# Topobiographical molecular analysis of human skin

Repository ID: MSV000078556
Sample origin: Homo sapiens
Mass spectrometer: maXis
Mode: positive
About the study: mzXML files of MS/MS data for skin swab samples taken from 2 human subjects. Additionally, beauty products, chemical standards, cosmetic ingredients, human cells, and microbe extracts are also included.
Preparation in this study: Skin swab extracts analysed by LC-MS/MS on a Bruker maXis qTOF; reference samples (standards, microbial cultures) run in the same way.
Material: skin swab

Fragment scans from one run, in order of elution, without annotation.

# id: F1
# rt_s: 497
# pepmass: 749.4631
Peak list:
121.0205, 8; 149.0201, 8;
149.1337, 9; 163.1150, 8;
173.1536, 8; 174.1754, 11;
214.1537, 18; 233.2003, 8;
237.0733, 9; 239.0838, 15;
241.2080, 8; 243.1698, 9;
264.2388, 12; 269.1386, 9;
322.0737, 8; 386.3032, 10;
422.3494, 14; 479.3067, 12;
540.3046, 9; 541.3959, 10;
542.4049, 8; 629.4593, 100;
630.4614, 35; 631.4639, 11;
647.4603, 9; 648.4713, 22;
649.4777, 16; 745.5549, 8

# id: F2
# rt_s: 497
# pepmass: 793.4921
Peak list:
107.9689, 13; 147.1179, 13;
237.1520, 10; 239.0881, 10;
277.2229, 12; 337.1014, 19;
338.0974, 18; 365.1318, 11;
409.3062, 10; 419.2292, 10;
467.6942, 10; 477.1370, 12;
479.3415, 10; 497.3959, 10;
525.8257, 10; 672.4738, 10;
673.4887, 100; 674.4868, 35;
675.4990, 17; 676.4964, 11;
689.4910, 10; 691.4890, 13;
692.4965, 14; 693.5007, 29;
694.4934, 18; 696.5063, 10;
789.4307, 12; 791.7173, 21

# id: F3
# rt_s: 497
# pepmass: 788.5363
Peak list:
103.0734, 4; 105.0326, 5;
107.0906, 5; 151.0288, 4;
153.0884, 5; 174.0600, 4;
189.0492, 5; 202.9997, 5;
241.1123, 5; 243.1109, 5;
279.1729, 6; 327.2342, 5;
371.2736, 5; 377.2203, 6;
449.3253, 4; 505.2849, 5;
510.8872, 5; 537.9685, 5;
543.3036, 5; 643.2633, 4;
668.9464, 6; 673.4973, 11;
687.5256, 8; 691.4982, 100;
692.4973, 63; 693.5057, 11;
702.2432, 5; 786.6157, 6

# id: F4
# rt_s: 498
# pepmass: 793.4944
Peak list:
116.0419, 32; 142.9398, 30;
154.1160, 29; 205.0844, 30;
243.1203, 29; 266.1039, 30;
283.1238, 29; 284.1182, 29;
309.1354, 33; 336.3193, 33;
337.1052, 87; 365.1373, 42;
372.2244, 41; 523.3439, 33;
630.4482, 33; 673.4852, 100;
674.4943, 64; 684.6767, 30;
691.4930, 48; 692.4966, 65;
693.5111, 61; 710.1479, 30;
713.5272, 36; 779.9344, 36;
786.5955, 35; 788.1019, 39;
790.5463, 46; 791.5814, 62

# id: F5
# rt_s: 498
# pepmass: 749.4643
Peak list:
126.0658, 21; 173.1532, 39;
214.1549, 19; 215.1279, 22;
223.1394, 20; 232.1901, 21;
239.0840, 20; 269.2529, 19;
269.7332, 22; 270.2257, 27;
289.2283, 20; 298.7509, 24;
327.7592, 24; 328.2622, 34;
365.1348, 29; 367.1894, 22;
386.3033, 21; 393.8036, 22;
585.4268, 31; 629.4589, 100;
648.4715, 31; 649.4796, 50;
669.5184, 27; 670.5199, 34;
706.3856, 20; 734.5962, 24;
747.5217, 28; 747.5673, 23

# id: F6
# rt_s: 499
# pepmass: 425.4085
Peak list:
95.0861, 27; 105.0686, 24;
107.0848, 19; 109.1017, 42;
121.1001, 41; 133.0973, 42;
143.0703, 19; 147.1156, 28;
158.1107, 19; 163.1509, 27;
175.1463, 24; 179.1426, 29;
189.1622, 50; 191.1778, 20;
203.1789, 23; 205.1947, 100;
207.1734, 34; 217.1936, 41;
219.2113, 22; 231.2104, 33;
245.2277, 20; 247.2026, 19;
259.2399, 33; 269.2252, 30;
271.2393, 29; 323.2701, 24;
329.2812, 87; 407.3644, 53

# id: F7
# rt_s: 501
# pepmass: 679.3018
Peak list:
267.1654, 3; 337.1049, 43;
338.1090, 14; 365.1345, 100;
365.8454, 3; 366.1391, 28;
367.1469, 6; 383.1362, 3;
603.4445, 3

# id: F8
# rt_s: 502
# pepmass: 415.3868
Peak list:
107.0473, 44; 109.0999, 34;
119.0815, 34; 132.0900, 37;
141.0936, 36; 145.1015, 32;
160.0869, 42; 160.9913, 34;
175.1160, 34; 175.9590, 36;
206.1477, 32; 227.1849, 32;
232.1356, 37; 237.1611, 39;
247.2578, 39; 255.2090, 37;
260.9457, 36; 289.2655, 37;
297.7645, 42; 357.1542, 37;
379.3277, 27; 381.3490, 31;
397.3424, 25; 399.3590, 41;
406.1542, 36; 413.2817, 41;
413.3281, 100

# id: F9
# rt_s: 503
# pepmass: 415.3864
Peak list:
95.0825, 59; 141.0889, 65;
153.0760, 57; 163.1124, 62;
188.9835, 54; 199.1230, 65;
243.9330, 51; 277.9184, 57;
283.2038, 73; 285.2251, 54;
342.2559, 57; 372.7115, 62;
397.3543, 35; 413.2940, 59;
413.3324, 54; 413.3763, 100

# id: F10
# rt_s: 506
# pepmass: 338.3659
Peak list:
109.1015, 32; 111.1166, 44;
121.0970, 29; 123.1185, 33;
125.0942, 49; 128.1122, 30;
135.1168, 30; 140.1599, 40;
142.1205, 37; 156.1391, 33;
170.1586, 38; 177.1649, 29;
178.1737, 29; 181.1590, 30;
181.2039, 29; 191.1805, 34;
212.2312, 29; 219.2111, 30;
221.2270, 30; 226.1132, 29;
233.2314, 30; 247.2349, 33;
273.8824, 29; 296.3286, 29;
303.2996, 100; 321.3119, 92;
322.3171, 70; 336.1440, 32

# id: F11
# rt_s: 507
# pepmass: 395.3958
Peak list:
105.0678, 54; 109.1010, 35;
119.0841, 20; 123.1191, 22;
125.1314, 33; 131.0840, 23;
133.1024, 84; 135.1151, 22;
145.1004, 55; 147.1155, 52;
151.1472, 26; 159.1167, 100;
160.1208, 23; 161.1335, 27;
171.1203, 32; 173.1295, 26;
175.1495, 26; 185.1313, 28;
187.1517, 28; 199.1452, 27;
200.1588, 33; 201.1665, 30;
227.1825, 27; 233.2213, 34;
241.1910, 35; 255.2080, 35;
275.2719, 24; 393.2994, 25

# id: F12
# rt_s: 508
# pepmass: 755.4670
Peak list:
105.0306, 4; 149.0171, 4;
199.1510, 4; 214.1548, 4;
231.1973, 6; 233.1850, 4;
241.2141, 5; 243.1015, 4;
244.1101, 5; 257.0452, 4;
259.1086, 4; 280.8897, 4;
292.3172, 4; 295.2237, 4;
328.4025, 4; 335.1570, 4;
337.0926, 4; 365.1370, 100;
366.1397, 25; 367.1438, 4;
412.3407, 4; 413.2720, 7;
443.3291, 4; 501.3414, 4;
543.3683, 4; 746.0434, 4;
752.4002, 5; 753.0602, 8

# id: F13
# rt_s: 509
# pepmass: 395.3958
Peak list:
105.0693, 32; 107.0848, 25;
111.1178, 38; 117.0687, 17;
119.0860, 17; 123.1162, 18;
131.0844, 29; 133.1017, 60;
135.1136, 22; 145.1012, 100;
147.1176, 40; 157.0983, 28;
159.1174, 49; 173.1290, 25;
187.1502, 16; 195.1259, 22;
199.1500, 17; 213.1647, 27;
215.1774, 23; 241.1982, 30;
247.2434, 25; 255.2092, 25;
275.2746, 19; 285.2617, 16;
297.2593, 21; 299.2782, 17;
301.2934, 18; 393.2924, 18

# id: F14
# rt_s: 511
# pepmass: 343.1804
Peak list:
105.0344, 54; 106.0408, 9;
106.9074, 6; 107.9688, 9;
163.0754, 100; 164.0780, 27;
171.1160, 6; 230.1917, 7;
250.8853, 6; 267.1718, 7;
269.0797, 8; 299.2951, 5;
320.9076, 6; 327.2072, 6;
340.3907, 6; 341.2677, 5;
343.1797, 6

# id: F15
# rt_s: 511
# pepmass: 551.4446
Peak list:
115.1094, 25; 173.1519, 33;
185.1247, 17; 214.1478, 20;
233.1819, 20; 243.1809, 21;
243.9454, 17; 272.1987, 28;
273.1196, 18; 282.2709, 25;
289.2351, 18; 295.2286, 46;
327.7593, 28; 337.1021, 29;
347.2828, 18; 405.3291, 21;
528.0208, 18; 539.9101, 48;
540.4175, 61; 540.9157, 36;
541.4156, 19; 542.3934, 45;
542.8882, 69; 548.4305, 20;
548.9271, 100; 549.4225, 38;
549.4653, 28; 549.4830, 26

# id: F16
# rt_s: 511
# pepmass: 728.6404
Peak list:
161.1225, 46; 165.1528, 38;
209.1504, 37; 233.1090, 56;
264.1869, 56; 273.1689, 38;
299.2382, 50; 309.1911, 37;
317.2033, 38; 337.1012, 100;
337.1947, 46; 338.1040, 65;
351.1336, 37; 411.2350, 37;
413.8803, 42; 414.0623, 48;
423.8051, 40; 429.3985, 37;
431.0770, 37; 487.3319, 38;
560.8456, 54; 567.9926, 44;
613.3412, 46; 667.5478, 37;
693.5651, 38; 707.5163, 37;
711.5615, 65; 712.5496, 71

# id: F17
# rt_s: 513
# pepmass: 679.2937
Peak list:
121.1014, 3; 147.0961, 4;
184.0711, 4; 225.1158, 3;
252.8734, 6; 256.2392, 4;
283.2665, 5; 287.1491, 3;
337.1049, 52; 338.1102, 12;
339.1130, 3; 348.2484, 3;
362.9910, 3; 365.1355, 100;
366.1389, 26; 367.1384, 8;
413.3627, 3

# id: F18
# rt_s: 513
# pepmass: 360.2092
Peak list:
105.0325, 48; 163.0759, 100;
164.0791, 15; 165.0806, 7

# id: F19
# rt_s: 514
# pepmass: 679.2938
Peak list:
241.1955, 3; 243.0953, 4;
292.2968, 3; 298.8773, 3;
333.1723, 4; 337.1041, 57;
338.1040, 14; 339.1013, 8;
365.0623, 3; 365.1354, 100;
366.1383, 23; 367.1375, 3;
383.1401, 3; 387.2924, 3;
397.7114, 3; 411.3722, 3;
676.6140, 3; 677.4683, 3

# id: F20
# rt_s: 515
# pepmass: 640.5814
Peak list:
120.1100, 25; 133.0922, 27;
206.1848, 25; 233.0817, 34;
265.1638, 24; 265.2513, 33;
268.2650, 24; 269.2429, 25;
282.9662, 25; 290.7181, 24;
311.1486, 25; 330.3041, 27;
353.2083, 24; 353.3354, 27;
356.7860, 25; 365.1356, 46;
366.1420, 24; 371.2159, 36;
386.3615, 27; 405.2891, 28;
411.3600, 24; 439.3565, 29;
460.7025, 24; 466.4005, 25;
467.2812, 30; 467.3629, 25;
623.5078, 100; 624.5116, 55

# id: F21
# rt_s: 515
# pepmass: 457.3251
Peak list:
116.0889, 62; 141.1134, 59;
235.0438, 65; 329.2317, 59;
371.8252, 71; 383.3814, 59;
397.3432, 41; 404.2650, 59;
439.3557, 44; 455.1867, 100;
455.3293, 85

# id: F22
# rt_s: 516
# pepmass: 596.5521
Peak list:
117.0959, 6; 133.0868, 15;
144.0781, 8; 145.1229, 6;
153.0883, 7; 169.0881, 6;
177.1131, 8; 178.1166, 7;
184.8894, 7; 221.1370, 7;
227.1969, 6; 246.8734, 7;
253.0125, 7; 257.2428, 8;
269.2512, 10; 276.2481, 7;
280.2602, 7; 283.1904, 6;
309.1869, 7; 327.2024, 28;
341.3454, 15; 395.3951, 7;
405.3713, 7; 426.3345, 7;
430.9822, 7; 579.4839, 100;
580.4841, 39; 581.5027, 8

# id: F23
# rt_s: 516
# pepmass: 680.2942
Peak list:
150.0358, 3; 283.2607, 4;
337.1053, 41; 338.1082, 16;
339.0996, 4; 365.1357, 100;
366.1363, 21; 367.1402, 7

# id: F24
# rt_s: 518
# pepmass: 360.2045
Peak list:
105.0329, 33; 106.0357, 3;
163.0756, 100; 164.0758, 12

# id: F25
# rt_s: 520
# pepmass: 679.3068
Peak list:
337.1059, 52; 338.1065, 10;
339.1086, 4; 365.1367, 100;
366.1394, 15; 367.1465, 3

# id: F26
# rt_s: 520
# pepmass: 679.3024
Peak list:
337.1056, 45; 338.1096, 9;
365.1359, 100; 366.1383, 21;
367.1411, 6; 677.4718, 4

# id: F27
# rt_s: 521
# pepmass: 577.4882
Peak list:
115.1111, 26; 173.1524, 30;
174.1550, 29; 175.1311, 19;
203.1667, 14; 212.1797, 15;
227.1946, 19; 231.1957, 31;
260.2391, 14; 261.1090, 34;
272.1992, 16; 291.2222, 17;
298.7356, 14; 337.1029, 44;
338.1081, 28; 358.7191, 14;
365.1359, 41; 366.1365, 14;
444.8332, 15; 536.5689, 26;
568.5615, 16; 568.9333, 74;
569.0168, 14; 569.4355, 100;
569.9319, 23; 571.4122, 33;
571.9071, 25; 575.4527, 19

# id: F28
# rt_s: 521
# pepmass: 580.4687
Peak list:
115.1100, 12; 117.0888, 18;
119.1032, 11; 173.1541, 36;
186.1216, 12; 212.1720, 11;
214.1474, 11; 243.1827, 13;
269.7170, 18; 278.7178, 12;
289.2441, 13; 290.2200, 13;
291.2167, 11; 337.1014, 14;
365.1292, 11; 385.8068, 11;
472.8596, 11; 511.3994, 12;
536.5844, 20; 537.5854, 12;
560.5046, 13; 568.9335, 42;
569.4360, 58; 571.4183, 56;
577.4424, 100; 577.9471, 74;
578.4532, 48; 578.9525, 14

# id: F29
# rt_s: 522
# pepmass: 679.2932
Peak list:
337.1036, 39; 338.1054, 10;
365.1356, 100; 366.1353, 18;
676.6140, 3

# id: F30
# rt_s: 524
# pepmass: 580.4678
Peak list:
115.1119, 30; 117.0917, 15;
173.1521, 38; 233.1741, 9;
241.1955, 9; 243.1746, 17;
269.7282, 9; 270.2209, 9;
294.0433, 9; 330.2405, 10;
337.1028, 14; 341.2195, 9;
379.1961, 10; 389.6752, 10;
418.1997, 10; 536.5720, 10;
538.4465, 13; 568.9340, 39;
569.4329, 45; 569.9327, 32;
570.4329, 18; 570.9368, 12;
571.4118, 46; 571.9105, 30;
577.4437, 97; 577.9489, 100;
578.4511, 67; 578.9477, 13

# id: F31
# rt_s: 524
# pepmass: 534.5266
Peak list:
123.0081, 23; 135.1218, 24;
193.9689, 23; 199.1286, 28;
213.1260, 23; 221.1419, 24;
227.2060, 35; 278.2733, 26;
281.2737, 19; 284.2935, 100;
285.2990, 24; 296.2569, 17;
333.2523, 30; 340.3597, 15;
355.0756, 22; 365.1365, 32;
453.0147, 23; 480.5262, 23;
516.4689, 25; 525.2877, 22

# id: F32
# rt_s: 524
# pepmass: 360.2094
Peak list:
105.0328, 44; 106.0389, 7;
163.0758, 100; 164.0774, 15;
260.9298, 3

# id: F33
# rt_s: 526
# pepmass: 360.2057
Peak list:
105.0330, 44; 106.0359, 6;
163.0757, 100; 164.0784, 12

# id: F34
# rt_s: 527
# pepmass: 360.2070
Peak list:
105.0331, 32; 106.0371, 4;
163.0759, 100; 164.0775, 11

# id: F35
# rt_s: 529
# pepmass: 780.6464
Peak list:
115.1143, 14; 117.0927, 15;
141.0865, 8; 159.1022, 8;
160.1196, 8; 163.1174, 8;
169.0880, 8; 173.1543, 20;
174.1516, 8; 175.1370, 8;
270.2715, 8; 283.1769, 9;
283.2595, 14; 289.2350, 8;
291.7055, 10; 311.2924, 10;
313.2389, 8; 337.1026, 31;
365.1352, 100; 366.1425, 24;
380.3119, 8; 385.3343, 8;
441.3383, 10; 471.3075, 25;
487.3144, 11; 558.3620, 9;
665.0995, 8; 778.6459, 9

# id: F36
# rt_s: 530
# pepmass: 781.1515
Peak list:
115.1097, 6; 117.0937, 6;
135.9873, 6; 166.9798, 6;
173.1511, 13; 175.1330, 10;
214.1548, 6; 231.1902, 9;
255.2293, 9; 283.2685, 7;
296.0584, 6; 337.1047, 38;
365.1365, 100; 366.1441, 14;
366.2297, 7; 429.2998, 7;
465.3598, 10; 470.4803, 7;
471.3074, 51; 472.3094, 8;
772.5698, 9; 777.5204, 7;
778.2595, 6; 778.5674, 11;
778.6045, 7; 778.6680, 9;
779.5737, 9; 779.6371, 7

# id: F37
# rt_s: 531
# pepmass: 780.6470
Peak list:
105.0693, 10; 115.1121, 22;
116.0804, 9; 173.1525, 29;
219.1418, 11; 221.1360, 12;
231.1953, 15; 232.2054, 11;
233.1764, 13; 239.1557, 8;
255.2283, 11; 256.2374, 9;
283.2613, 13; 337.1034, 27;
357.0605, 8; 365.1344, 100;
366.1385, 21; 386.3110, 9;
429.2711, 8; 460.7327, 11;
471.3045, 13; 521.3397, 10;
613.4254, 8; 626.4554, 9;
772.0609, 10; 774.0427, 9;
778.2155, 11; 778.5842, 23

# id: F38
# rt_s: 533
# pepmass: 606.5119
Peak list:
115.1120, 29; 117.0894, 28;
137.1351, 28; 173.1528, 68;
231.1966, 37; 233.1758, 26;
241.1956, 30; 255.2377, 26;
269.7146, 30; 272.2102, 30;
273.2545, 29; 292.2152, 25;
336.2098, 28; 365.1321, 67;
367.2692, 25; 415.3339, 36;
475.3534, 31; 530.8071, 29;
597.9500, 100; 598.4556, 56;
599.4548, 44; 599.9718, 57;
600.4200, 51; 600.9365, 34;
603.4586, 41; 603.5471, 29;
604.4540, 34; 604.5513, 32

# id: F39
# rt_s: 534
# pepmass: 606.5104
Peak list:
117.0908, 19; 171.1082, 12;
173.1517, 45; 203.1752, 12;
214.1547, 14; 231.1940, 50;
243.1730, 20; 269.7194, 22;
291.2099, 18; 298.7369, 23;
311.2143, 16; 365.1333, 44;
366.1475, 27; 405.3091, 12;
443.8483, 12; 495.3092, 12;
566.9886, 13; 586.4363, 14;
597.9559, 100; 598.4563, 75;
598.9523, 54; 599.4495, 17;
600.4282, 42; 600.9391, 21;
601.4328, 37; 603.5323, 16

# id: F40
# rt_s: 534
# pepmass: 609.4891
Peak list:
115.1106, 21; 117.0894, 9;
123.1162, 9; 173.1554, 10;
231.1962, 13; 267.1556, 9;
270.2160, 11; 291.2235, 8;
301.7233, 7; 313.2108, 7;
337.1072, 13; 356.7860, 7;
365.1460, 8; 386.8033, 7;
423.3624, 9; 511.8941, 7;
597.9537, 17; 598.4482, 16;
598.5358, 7; 598.9573, 13;
600.4270, 33; 600.9419, 11;
601.4460, 10; 606.4671, 59;
606.9652, 100; 607.4066, 8;
607.4673, 24; 607.9708, 19

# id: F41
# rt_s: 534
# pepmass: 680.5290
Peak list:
283.2614, 4; 327.0729, 12;
328.0776, 4; 329.0675, 4;
337.1038, 47; 338.1076, 11;
339.1058, 3; 365.1357, 100;
366.1392, 30; 367.1394, 4;
383.1370, 15; 384.1443, 4;
439.1988, 11; 440.2104, 10;
495.2661, 11; 495.3889, 4;
496.2681, 6; 607.3877, 7;
608.4007, 3; 662.6918, 3;
663.4529, 25; 663.5725, 3;
664.4578, 20; 665.4592, 4;
666.4658, 4; 678.5907, 4

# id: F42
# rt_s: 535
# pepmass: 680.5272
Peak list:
249.1592, 5; 251.0446, 4;
261.1095, 4; 262.1139, 3;
283.2551, 4; 307.1081, 6;
327.0761, 18; 328.0760, 4;
337.1037, 54; 338.1082, 14;
365.1355, 100; 366.1389, 28;
367.1479, 6; 368.1520, 3;
383.1402, 22; 384.1323, 8;
439.2016, 22; 440.2013, 7;
495.2630, 11; 496.2666, 5;
608.3816, 4; 663.4529, 33;
664.4579, 27; 665.4541, 8;
677.4515, 4; 678.1519, 3;
678.5964, 3

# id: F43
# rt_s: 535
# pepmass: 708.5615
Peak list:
133.0974, 3; 141.1314, 4;
165.1298, 4; 235.1078, 3;
269.2509, 5; 279.1129, 4;
283.2639, 4; 327.0730, 8;
327.1856, 4; 328.0814, 6;
337.1239, 4; 338.1008, 4;
365.1366, 100; 366.1385, 35;
367.1447, 9; 383.1392, 23;
384.1412, 4; 393.0618, 3;
439.2001, 11; 440.2061, 7;
451.1247, 4; 495.2621, 8;
607.3913, 4; 609.3835, 4;
663.4470, 18; 664.4554, 11;
694.5865, 3; 706.6187, 6

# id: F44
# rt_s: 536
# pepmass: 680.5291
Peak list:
241.2138, 4; 251.0435, 7;
252.0545, 4; 261.1092, 6;
307.1086, 4; 327.0781, 27;
328.0804, 8; 337.1035, 60;
338.1085, 14; 339.1133, 4;
365.1356, 100; 366.1383, 32;
367.1459, 5; 383.1396, 36;
384.1423, 15; 385.1473, 6;
439.2032, 34; 440.2075, 14;
441.2089, 4; 442.1996, 5;
495.2649, 20; 496.2686, 7;
551.3336, 4; 607.3912, 10;
608.3983, 7; 663.4528, 85;
664.4560, 46; 665.4546, 13

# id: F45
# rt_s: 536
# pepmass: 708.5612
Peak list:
151.1095, 3; 207.1111, 3;
233.1153, 5; 243.9332, 3;
270.2456, 4; 271.2598, 3;
282.7189, 5; 307.1228, 7;
327.0787, 16; 328.0798, 11;
345.1719, 3; 363.2526, 3;
365.1357, 100; 366.1383, 26;
367.1394, 4; 372.9536, 3;
383.1384, 17; 384.1385, 5;
437.8077, 4; 439.2038, 20;
440.2085, 9; 495.2650, 9;
497.2629, 4; 607.3909, 9;
640.6990, 3; 663.4500, 32;
664.4599, 16; 665.4811, 3

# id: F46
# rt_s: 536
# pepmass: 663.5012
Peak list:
127.0746, 15; 168.1380, 17;
227.0232, 14; 251.0438, 29;
257.1313, 15; 272.1972, 17;
283.1102, 12; 298.9221, 15;
307.1144, 25; 327.0782, 100;
328.0739, 34; 329.0768, 12;
349.0691, 12; 373.1917, 12;
383.1409, 90; 384.1420, 19;
385.1480, 13; 397.3271, 15;
427.3535, 12; 439.2031, 54;
440.2115, 12; 495.2587, 39;
496.2693, 16; 596.5190, 14;
599.3975, 14; 607.3904, 73;
608.3916, 46; 661.5033, 14

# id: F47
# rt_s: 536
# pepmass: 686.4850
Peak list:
107.0865, 69; 110.0720, 57;
117.0916, 66; 184.8949, 57;
195.1254, 66; 233.1790, 80;
236.1763, 57; 243.9391, 57;
252.0616, 63; 301.2091, 60;
321.2392, 60; 325.2645, 69;
327.0708, 100; 384.1334, 66;
395.3281, 69; 406.7437, 71;
441.2212, 71; 442.2121, 57;
459.2913, 60; 496.2924, 69;
543.4659, 91; 552.3694, 57;
642.4869, 60; 665.5360, 94;
666.4651, 74; 668.4990, 63;
684.6379, 66; 684.8066, 74

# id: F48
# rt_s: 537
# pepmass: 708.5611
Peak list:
231.1826, 3; 251.0484, 6;
269.2589, 4; 269.7165, 3;
327.0739, 9; 337.1039, 5;
353.0668, 3; 365.0780, 3;
365.1361, 100; 366.1385, 33;
367.1436, 14; 367.2093, 4;
368.1374, 5; 383.1389, 24;
384.1495, 5; 439.2035, 17;
495.2653, 9; 496.2596, 5;
496.2697, 4; 607.3847, 3;
608.3865, 4; 663.4539, 31;
664.4541, 17; 665.4625, 8

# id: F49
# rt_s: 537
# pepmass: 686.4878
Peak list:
95.0871, 43; 200.9680, 38;
223.0682, 33; 224.9937, 33;
239.1743, 38; 262.0264, 35;
264.1776, 38; 269.2367, 48;
272.2007, 32; 295.2621, 32;
297.0825, 33; 337.1003, 46;
365.1388, 35; 371.2476, 32;
395.3679, 32; 397.2679, 32;
411.3484, 32; 415.2654, 35;
442.2083, 51; 498.2724, 56;
511.3775, 35; 588.5142, 32;
666.4701, 49; 670.5695, 38;
671.5515, 32; 684.3701, 40;
684.5886, 35; 686.4916, 100

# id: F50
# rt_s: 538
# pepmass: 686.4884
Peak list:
105.0388, 57; 115.0801, 59;
157.1217, 100; 215.1716, 52;
216.9241, 52; 264.1711, 61;
265.1415, 59; 276.1647, 50;
283.2744, 48; 291.2340, 61;
294.1629, 48; 299.2111, 55;
328.9147, 48; 337.0966, 50;
338.1041, 50; 359.3110, 48;
365.1284, 73; 365.1528, 70;
365.2375, 48; 371.2470, 55;
371.3274, 59; 396.9469, 59;
407.2975, 52; 666.4662, 98;
668.5612, 50; 682.5581, 59;
683.5826, 59; 684.4897, 50

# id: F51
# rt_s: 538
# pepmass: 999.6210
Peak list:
199.1344, 6; 299.0632, 6;
335.8711, 6; 337.1045, 100;
338.1091, 19; 339.1119, 5;
385.0851, 6; 495.2744, 6;
500.3095, 8; 548.8332, 6;
683.5121, 6; 685.4310, 18;
686.4379, 14; 687.4343, 5;
703.4612, 5; 799.9465, 6;
801.5500, 6; 957.3793, 6;
996.5810, 5
